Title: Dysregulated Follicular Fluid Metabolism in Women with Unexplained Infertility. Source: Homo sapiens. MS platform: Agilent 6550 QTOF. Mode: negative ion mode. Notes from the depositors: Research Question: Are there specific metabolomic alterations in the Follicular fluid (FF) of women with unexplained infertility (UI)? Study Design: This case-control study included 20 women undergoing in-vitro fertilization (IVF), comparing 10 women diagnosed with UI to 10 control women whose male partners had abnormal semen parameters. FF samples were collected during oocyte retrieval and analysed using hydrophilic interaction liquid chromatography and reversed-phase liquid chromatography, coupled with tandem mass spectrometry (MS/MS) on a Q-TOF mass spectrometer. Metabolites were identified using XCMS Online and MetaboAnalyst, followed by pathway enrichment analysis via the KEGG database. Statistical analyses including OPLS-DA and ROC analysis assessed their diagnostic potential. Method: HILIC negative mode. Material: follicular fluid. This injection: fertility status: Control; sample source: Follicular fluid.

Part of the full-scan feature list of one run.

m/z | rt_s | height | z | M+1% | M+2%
130.9650 | 1282 | 1.0e3 | - | - | -
172.8899 | 1282 | 5.4e2 | - | - | -
175.9577 | 1282 | 5.3e2 | - | - | -
656.1112 | 1282 | 5.2e2 | - | - | -
123.8784 | 1282 | 4.1e2 | - | - | -
161.9249 | 1282 | 4.0e2 | - | - | -
232.8362 | 1284 | 7.1e2 | - | - | -
220.8094 | 1284 | 5.6e2 | - | - | -
200.9210 | 1284 | 4.1e2 | - | - | -
672.0615 | 1284 | 3.8e2 | - | - | -
216.9257 | 1285 | 1.0e3 | - | - | -
228.8455 | 1285 | 7.3e2 | - | - | -
165.9019 | 1285 | 6.1e2 | - | - | -
305.0670 | 1285 | 5.6e2 | - | - | -
180.8603 | 1285 | 4.3e2 | - | - | -
182.8971 | 1285 | 4.2e2 | - | - | -
317.0941 | 1286 | 5.5e2 | - | - | -
247.8486 | 1286 | 4.1e2 | - | - | -
150.8599 | 1286 | 3.6e2 | - | - | -
170.9879 | 1287 | 4.9e2 | - | - | -
220.8464 | 1288 | 9.7e2 | - | - | -
184.9469 | 1288 | 6.7e2 | - | - | -
148.9481 | 1288 | 6.4e2 | - | - | -
136.9295 | 1288 | 5.3e2 | - | - | -
365.0224 | 1288 | 4.6e2 | - | - | -
211.0010 | 1288 | 4.5e2 | - | - | -
137.8983 | 1288 | 4.2e2 | - | - | -
278.9201 | 1288 | 3.2e2 | - | - | -
230.8477 | 1290 | 9.6e2 | - | - | -
283.2645 | 1290 | 5.6e2 | - | - | -
123.8978 | 1290 | 5.0e2 | - | - | -
102.9502 | 1290 | 3.7e2 | - | - | -
163.0012 | 1290 | 3.7e2 | - | - | -
218.8062 | 1290 | 2.8e2 | - | - | -
230.9551 | 1291 | 7.1e2 | - | - | -
198.8886 | 1291 | 7.0e2 | - | - | -
310.8795 | 1291 | 6.8e2 | - | - | -
235.9253 | 1291 | 5.6e2 | - | - | -
154.9937 | 1291 | 4.2e2 | - | - | -
104.9281 | 1291 | 4.0e2 | - | - | -
